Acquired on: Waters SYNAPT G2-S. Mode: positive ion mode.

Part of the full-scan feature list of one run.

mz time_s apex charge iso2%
651.860 795 7.0e2 - -
327.902 795 6.3e2 - -
264.844 795 6.2e2 - -
178.123 795 6.1e2 - -
252.877 795 6.1e2 - -
751.801 795 6.0e2 - -
588.805 795 5.9e2 - -
244.122 795 4.7e2 - -
385.293 795 4.6e2 - -
221.164 795 4.2e2 - -
506.844 795 3.9e2 - -
831.685 795 3.9e2 - -
422.882 795 3.8e2 - -
105.955 798 1.9e3 - -
158.097 798 1.7e3 - -
387.136 798 1.6e3 - -
136.112 798 1.1e3 - -
163.099 798 1.0e3 - -
439.149 798 9.3e2 - -
290.074 798 8.7e2 - -
218.920 798 5.5e2 - -
507.138 798 4.6e2 - -
292.072 798 4.0e2 - -
167.080 798 3.4e2 - -
241.106 798 3.3e2 - -
189.114 802 2.6e3 - -
339.158 802 1.6e3 - -
166.098 802 1.2e3 - -
465.172 802 1.0e3 - -
107.061 802 7.2e2 - -
156.081 802 5.6e2 - -
173.202 802 4.8e2 - -
138.972 807 2.3e3 - -
122.965 807 2.2e3 - -
116.975 807 1.3e3 - -
110.010 807 1.2e3 - -
133.975 807 1.2e3 - -
133.064 807 1.2e3 - -
143.982 807 1.2e3 - -
141.936 807 1.1e3 - -
125.965 807 8.5e2 - -
215.889 807 8.0e2 - -
140.961 807 5.2e2 - -
183.962 807 5.0e2 - -
241.884 810 2.4e3 - -
109.970 810 2.2e3 - -
213.889 810 2.0e3 - -
197.917 810 1.7e3 - -
112.967 810 1.4e3 - -
107.961 810 3.6e2 - -
140.986 810 3.3e2 - -
230.890 815 1.8e3 - -
111.969 815 1.8e3 - -
115.980 815 6.5e2 - -
123.956 815 4.8e2 - -
258.862 815 4.2e2 - -
138.961 815 3.9e2 - -
127.980 815 3.5e2 - -
140.996 818 3.3e2 - -
162.938 818 2.7e2 - -
192.922 823 6.9e2 - -
389.818 823 3.6e2 - -
311.836 823 3.3e2 - -
138.958 823 3.2e2 - -
154.991 823 2.9e2 - -
137.947 823 2.0e2 - -
135.993 826 1.1e3 - -
392.815 826 7.7e2 - -
258.885 826 7.4e2 - -
136.464 826 5.6e2 - -
160.965 826 5.4e2 - -
139.964 826 5.2e2 - -
179.991 826 3.4e2 - -
176.935 826 3.2e2 - -
202.894 826 3.2e2 - -
166.959 826 3.1e2 - -
228.895 826 2.8e2 - -
159.969 826 2.5e2 - -
212.396 826 2.3e2 - -
119.090 826 2.3e2 - -
295.838 830 5.1e2 - -
347.816 830 4.9e2 - -
127.973 830 4.7e2 - -
196.410 830 4.7e2 - -
389.813 830 4.2e2 - -
129.980 830 3.2e2 - -
408.788 830 3.2e2 - -
151.945 830 3.2e2 - -
218.913 830 2.8e2 - -
207.944 830 2.8e2 - -
355.805 830 2.2e2 - -
145.966 830 2.0e2 - -
323.833 830 1.9e2 - -
262.857 835 1.7e3 - -
172.977 835 1.7e3 - -
275.889 835 1.4e3 - -
234.863 835 1.3e3 - -
219.899 835 9.1e2 - -
218.868 835 9.0e2 - -
276.885 835 8.1e2 - -
192.931 835 7.8e2 - -
172.862 835 6.6e2 - -
217.860 835 6.1e2 - -
240.391 835 6.0e2 - -
210.408 835 5.0e2 - -
171.421 835 4.1e2 - -
124.977 835 4.1e2 - -
205.415 835 3.8e2 - -
206.949 835 3.7e2 - -
289.916 835 3.1e2 - -
309.849 835 3.0e2 - -
296.904 835 2.7e2 - -
232.868 835 2.5e2 - -
224.909 835 2.3e2 - -
174.878 835 2.1e2 - -
196.886 835 2.1e2 - -
114.972 838 2.6e3 - -
303.884 838 8.7e2 - -
219.930 838 7.1e2 - -
412.760 838 6.0e2 - -
149.927 838 5.8e2 - -
385.836 838 5.5e2 - -
181.072 838 4.2e2 - -
309.865 838 4.1e2 - -
445.800 838 3.9e2 - -
242.890 838 3.7e2 - -
361.820 838 3.5e2 - -
178.910 838 3.2e2 - -
204.948 838 3.2e2 - -
325.870 838 2.8e2 - -
157.898 838 2.6e2 - -
347.853 838 2.3e2 - -
252.902 838 2.2e2 - -
189.935 838 2.1e2 - -
175.939 838 1.5e2 - -
411.756 843 1.2e3 - -
188.938 843 8.9e2 - -
329.848 843 4.6e2 - -
169.914 843 4.6e2 - -
297.874 843 4.6e2 - -
210.933 843 4.6e2 - -
339.831 843 4.5e2 - -
216.933 843 4.4e2 - -
322.890 843 4.3e2 - -
369.830 843 4.2e2 - -
112.979 843 4.1e2 - -
246.863 843 4.1e2 - -
179.939 843 4.0e2 - -
453.783 843 3.9e2 - -
187.405 843 3.9e2 - -
336.862 843 2.6e2 - -
114.936 843 2.4e2 - -
284.850 843 2.4e2 - -
260.896 843 1.5e2 - -
396.792 846 6.1e2 - -
210.945 846 3.4e2 - -
183.957 846 3.4e2 - -
173.870 846 2.9e2 - -
464.748 846 2.2e2 - -
331.885 846 2.1e2 - -
205.915 846 2.1e2 - -
231.897 846 2.1e2 - -
300.823 846 1.5e2 - -
367.827 851 8.5e2 - -
273.893 851 4.1e2 - -
201.926 851 3.1e2 - -
226.967 851 2.6e2 - -
116.928 851 2.4e2 - -
143.967 851 2.1e2 - -
469.793 851 1.9e2 - -
464.776 851 1.6e2 - -
288.864 851 1.3e2 - -
272.886 854 3.3e2 - -
131.963 858 6.5e2 - -
386.834 858 3.6e2 - -
177.967 858 3.1e2 - -
127.976 858 2.7e2 - -
207.905 858 2.4e2 - -
271.913 858 1.8e2 - -
344.874 858 1.7e2 - -
367.832 862 6.5e2 - -
226.909 862 1.4e2 - -
267.876 866 2.8e2 - -
325.859 866 2.6e2 - -
460.810 866 2.0e2 - -
141.068 866 1.4e2 - -
312.844 870 1.7e2 - -
221.162 870 1.1e2 - -
174.938 874 3.7e2 - -
